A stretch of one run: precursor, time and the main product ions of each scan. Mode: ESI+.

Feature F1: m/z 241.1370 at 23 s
peaks <- data.frame(masses = c(159.001, 180.977, 180.982, 185.132, 241.137),
  heights = c(29, 100, 91, 29, 59))

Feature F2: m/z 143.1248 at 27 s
peaks <- data.frame(masses = c(59.064, 83.000, 84.080, 84.085, 101.011, 101.108, 102.095, 125.022, 143.124, 143.127),
  heights = c(33, 51, 33, 51, 51, 67, 51, 33, 100, 84))

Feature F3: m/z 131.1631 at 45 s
peaks <- data.frame(masses = c(57.073, 73.070, 75.110, 78.046, 86.067, 88.108, 89.122, 114.086, 129.072, 131.162, 131.167),
  heights = c(4, 9, 4, 4, 4, 4, 4, 4, 4, 100, 64))

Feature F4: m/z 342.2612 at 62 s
peaks <- data.frame(masses = c(301.148, 325.217, 325.227, 342.259, 342.264),
  heights = c(11, 14, 14, 100, 99))

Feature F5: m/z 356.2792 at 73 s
peaks <- data.frame(masses = c(59.060, 249.185, 265.177, 356.274, 356.279),
  heights = c(5, 14, 9, 100, 71))

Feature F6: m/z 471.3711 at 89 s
peaks <- data.frame(masses = c(87.044, 111.119, 128.958, 221.154, 239.164, 259.222, 322.994, 342.186, 344.996, 348.289, 409.080, 413.272, 418.010, 418.328, 454.335, 454.341, 454.353, 471.369),
  heights = c(5, 5, 5, 5, 5, 5, 5, 5, 5, 5, 5, 5, 5, 5, 24, 14, 19, 100))

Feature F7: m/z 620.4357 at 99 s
peaks <- data.frame(masses = c(275.189, 435.186, 456.872, 459.294, 496.802, 514.866, 516.698, 516.875, 516.910, 518.814, 527.387, 532.917, 537.100, 540.445, 558.201, 560.744, 568.139, 576.946, 589.351, 620.429, 620.432, 620.436, 620.439, 620.443),
  heights = c(8, 8, 8, 8, 8, 8, 8, 8, 8, 8, 8, 8, 8, 8, 8, 8, 8, 8, 8, 69, 100, 53, 92, 92))

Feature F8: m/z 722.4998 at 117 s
peaks <- data.frame(masses = c(177.113, 335.282, 397.254, 427.238, 538.824, 558.832, 558.869, 574.810, 600.427, 722.490, 722.498),
  heights = c(5, 5, 5, 5, 5, 5, 5, 5, 5, 45, 100))

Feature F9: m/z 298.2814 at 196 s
peaks <- data.frame(masses = c(248.247, 256.136, 256.953, 256.962, 266.253, 266.258, 266.263, 280.266, 281.153, 281.187, 281.243, 282.045, 298.284),
  heights = c(33, 11, 17, 17, 22, 22, 17, 5, 5, 5, 5, 11, 100))

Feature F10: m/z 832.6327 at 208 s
peaks <- data.frame(masses = c(832.490, 832.535, 832.592, 832.609, 832.617, 832.629, 832.641, 832.653, 832.662, 832.690, 832.910, 832.955, 833.004, 833.098),
  heights = c(7, 5, 16, 30, 50, 100, 54, 29, 30, 5, 2, 2, 2, 2))

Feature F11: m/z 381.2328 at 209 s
peaks <- data.frame(masses = c(321.186, 321.201, 321.206, 321.214, 321.219, 322.210, 322.225, 381.232, 381.237),
  heights = c(10, 53, 42, 100, 42, 10, 16, 37, 37))

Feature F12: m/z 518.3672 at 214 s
peaks <- data.frame(masses = c(159.060, 159.067, 381.293, 381.328, 441.309, 441.321, 441.327, 501.341, 518.367, 518.373),
  heights = c(20, 25, 20, 10, 20, 20, 15, 20, 100, 50))

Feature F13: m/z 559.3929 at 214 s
peaks <- data.frame(masses = c(58.890, 59.063, 59.069, 61.016, 108.087, 290.353, 370.157, 429.762, 437.246, 437.276, 559.391, 559.401),
  heights = c(2, 13, 10, 2, 2, 2, 2, 2, 2, 2, 100, 62))

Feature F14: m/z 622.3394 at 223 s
peaks <- data.frame(masses = c(142.034, 562.321, 578.154, 622.330, 622.348),
  heights = c(6, 11, 11, 100, 83))

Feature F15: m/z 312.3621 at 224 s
peaks <- data.frame(masses = c(245.219, 263.230, 263.236, 263.246, 295.253, 295.265, 312.362),
  heights = c(9, 18, 15, 12, 9, 15, 100))

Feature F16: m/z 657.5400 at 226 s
peaks <- data.frame(masses = c(657.352, 657.388, 657.406, 657.413, 657.420, 657.438, 657.449, 657.504, 657.522, 657.533, 657.540, 657.569, 657.591, 657.902),
  heights = c(10, 14, 10, 10, 10, 18, 10, 24, 72, 100, 59, 18, 7, 3))

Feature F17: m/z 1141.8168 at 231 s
peaks <- data.frame(masses = c(662.415, 1141.801, 1141.810, 1141.820),
  heights = c(3, 67, 100, 91))

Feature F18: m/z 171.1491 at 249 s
peaks <- data.frame(masses = c(65.040, 69.075, 85.062, 88.041, 89.057, 89.069, 89.073, 102.088, 171.149),
  heights = c(3, 3, 3, 3, 3, 7, 7, 3, 100))

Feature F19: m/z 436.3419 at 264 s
peaks <- data.frame(masses = c(149.022, 279.155, 391.272, 391.281, 391.286, 419.363, 436.339, 436.345),
  heights = c(21, 10, 21, 47, 63, 21, 100, 63))

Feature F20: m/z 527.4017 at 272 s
peaks <- data.frame(masses = c(133.085, 177.113, 510.397, 518.872, 518.888, 519.390, 527.397, 527.403),
  heights = c(4, 4, 4, 8, 18, 6, 100, 71))

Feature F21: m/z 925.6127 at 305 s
peaks <- data.frame(masses = c(653.792, 758.762, 759.969, 798.707, 801.681, 807.435, 817.536, 829.904, 830.229, 847.840, 850.611, 863.586, 863.807, 863.919, 865.327, 925.605, 925.618),
  heights = c(5, 5, 5, 5, 5, 5, 5, 5, 5, 5, 5, 5, 5, 5, 5, 100, 40))

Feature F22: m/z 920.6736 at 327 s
peaks <- data.frame(masses = c(357.331, 920.669, 920.682),
  heights = c(4, 79, 100))

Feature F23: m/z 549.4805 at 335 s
peaks <- data.frame(masses = c(540.893, 540.906, 549.480),
  heights = c(41, 50, 100))

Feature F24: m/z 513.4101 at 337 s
peaks <- data.frame(masses = c(59.073, 155.100, 436.301, 439.121, 453.291, 455.357, 469.139, 504.868, 513.409),
  heights = c(3, 3, 3, 3, 3, 3, 3, 6, 100))

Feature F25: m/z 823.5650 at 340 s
peaks <- data.frame(masses = c(805.510, 805.530, 805.538, 805.550, 805.566, 805.578, 823.555, 823.567),
  heights = c(12, 31, 39, 100, 43, 27, 70, 94))

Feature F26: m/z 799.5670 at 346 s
peaks <- data.frame(masses = c(184.073, 781.520, 781.548, 781.556, 781.572, 799.564, 799.572),
  heights = c(5, 28, 67, 38, 67, 95, 100))

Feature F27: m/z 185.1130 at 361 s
peaks <- data.frame(masses = c(60.081, 81.041, 84.004, 84.081, 84.090, 102.010, 185.112, 185.115),
  heights = c(8, 8, 15, 15, 15, 15, 100, 100))

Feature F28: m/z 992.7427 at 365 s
peaks <- data.frame(masses = c(382.878, 507.195, 886.937, 901.738, 992.734, 992.747, 992.756),
  heights = c(4, 4, 4, 4, 100, 84, 92))

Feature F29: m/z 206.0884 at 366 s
peaks <- data.frame(masses = c(59.068, 143.104, 146.026, 146.916, 146.923, 146.927, 147.048, 147.077, 149.020, 149.025, 150.022, 150.026, 150.034, 206.088, 206.092),
  heights = c(5, 5, 5, 15, 10, 10, 5, 5, 20, 25, 55, 100, 40, 20, 25))

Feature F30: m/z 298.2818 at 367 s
peaks <- data.frame(masses = c(59.063, 248.235, 248.253, 256.959, 266.253, 266.262, 266.299, 270.152, 281.158, 281.233, 281.262, 282.047, 298.281, 298.286),
  heights = c(4, 9, 13, 13, 26, 17, 4, 4, 4, 4, 4, 4, 100, 43))

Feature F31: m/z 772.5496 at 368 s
peaks <- data.frame(masses = c(755.582, 772.543, 772.551, 772.558),
  heights = c(12, 74, 74, 100))

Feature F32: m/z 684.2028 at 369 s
peaks <- data.frame(masses = c(155.178, 667.527, 684.195, 684.206),
  heights = c(6, 25, 100, 82))

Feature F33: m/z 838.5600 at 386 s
peaks <- data.frame(masses = c(184.067, 820.552, 838.555, 838.563, 838.571),
  heights = c(6, 11, 100, 89, 77))

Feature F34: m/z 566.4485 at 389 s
peaks <- data.frame(masses = c(176.076, 231.158, 417.941, 440.863, 465.376, 470.930, 479.001, 491.387, 506.275, 506.342, 506.952, 522.024, 522.889, 522.922, 522.983, 530.402, 548.857, 549.400, 566.450),
  heights = c(4, 4, 4, 4, 4, 4, 4, 4, 4, 4, 4, 4, 4, 4, 4, 4, 4, 4, 100))

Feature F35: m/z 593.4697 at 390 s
peaks <- data.frame(masses = c(133.085, 385.367, 584.915, 584.939, 585.431, 593.475),
  heights = c(5, 9, 9, 14, 9, 100))

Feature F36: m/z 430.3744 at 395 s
peaks <- data.frame(masses = c(59.063, 165.089, 430.372, 430.381),
  heights = c(2, 4, 100, 54))

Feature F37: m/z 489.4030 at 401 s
peaks <- data.frame(masses = c(59.061, 59.067, 59.071, 113.112, 178.122, 296.233, 327.246, 328.246, 360.855, 360.938, 371.210, 404.851, 405.238, 409.384, 429.077, 431.190, 431.252, 489.407),
  heights = c(15, 10, 5, 5, 5, 5, 5, 5, 5, 5, 5, 5, 5, 5, 5, 5, 5, 100))

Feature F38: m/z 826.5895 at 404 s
peaks <- data.frame(masses = c(184.073, 784.589, 802.575, 808.546, 808.562, 808.570, 808.586, 808.606, 826.580, 826.588, 826.600),
  heights = c(15, 15, 15, 15, 38, 45, 61, 23, 93, 84, 100))

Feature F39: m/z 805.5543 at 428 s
peaks <- data.frame(masses = c(125.006, 184.077, 803.062, 805.550, 805.566),
  heights = c(2, 4, 4, 100, 87))

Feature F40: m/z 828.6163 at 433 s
peaks <- data.frame(masses = c(810.550, 810.582, 810.598, 828.610, 828.618, 828.626),
  heights = c(10, 16, 26, 100, 74, 43))

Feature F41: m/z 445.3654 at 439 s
peaks <- data.frame(masses = c(59.067, 428.369, 428.381, 429.089, 445.364, 445.370),
  heights = c(17, 13, 17, 13, 100, 65))

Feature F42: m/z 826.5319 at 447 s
peaks <- data.frame(masses = c(549.480, 767.458, 795.966, 808.580, 809.493, 809.549, 826.525),
  heights = c(15, 10, 10, 10, 10, 15, 100))

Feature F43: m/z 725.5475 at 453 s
peaks <- data.frame(masses = c(59.066, 666.450, 725.547),
  heights = c(12, 6, 100))

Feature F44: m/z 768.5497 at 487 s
peaks <- data.frame(masses = c(184.071, 709.187, 715.644, 716.668, 724.207, 738.789, 743.563, 744.438, 746.239, 750.557, 768.542, 768.550),
  heights = c(6, 6, 6, 6, 6, 6, 6, 6, 6, 13, 95, 100))

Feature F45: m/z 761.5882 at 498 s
peaks <- data.frame(masses = c(570.540, 571.553, 572.540, 572.550, 572.560, 572.574, 744.555, 744.578, 744.590, 761.588, 761.595),
  heights = c(14, 12, 38, 67, 55, 23, 20, 17, 20, 59, 100))

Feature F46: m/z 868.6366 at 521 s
peaks <- data.frame(masses = c(810.559, 810.579, 810.588, 810.616, 868.640),
  heights = c(53, 100, 62, 46, 85))

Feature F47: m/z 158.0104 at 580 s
peaks <- data.frame(masses = c(97.994, 98.977, 98.980, 144.957, 158.010, 158.014),
  heights = c(7, 100, 48, 7, 86, 92))

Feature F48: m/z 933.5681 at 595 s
peaks <- data.frame(masses = c(307.265, 754.585, 755.599, 755.641, 813.672, 933.559, 933.580),
  heights = c(4, 8, 12, 12, 8, 100, 64))

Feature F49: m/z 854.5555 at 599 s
peaks <- data.frame(masses = c(796.558, 796.566, 796.578, 796.605, 854.544, 854.552, 854.560),
  heights = c(55, 89, 100, 89, 89, 100, 100))

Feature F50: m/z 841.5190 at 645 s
peaks <- data.frame(masses = c(756.566, 783.539, 783.559, 783.611, 841.517, 841.529),
  heights = c(9, 14, 14, 14, 100, 64))

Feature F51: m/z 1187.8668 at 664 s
peaks <- data.frame(masses = c(833.554, 833.599, 1187.857, 1187.872, 1187.882),
  heights = c(14, 27, 50, 100, 55))

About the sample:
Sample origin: Homo sapiens
Preparation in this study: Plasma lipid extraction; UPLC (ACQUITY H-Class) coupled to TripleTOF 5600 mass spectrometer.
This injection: clinical group: cervical intraepithelial neoplasia grade 1; material: plasma
Data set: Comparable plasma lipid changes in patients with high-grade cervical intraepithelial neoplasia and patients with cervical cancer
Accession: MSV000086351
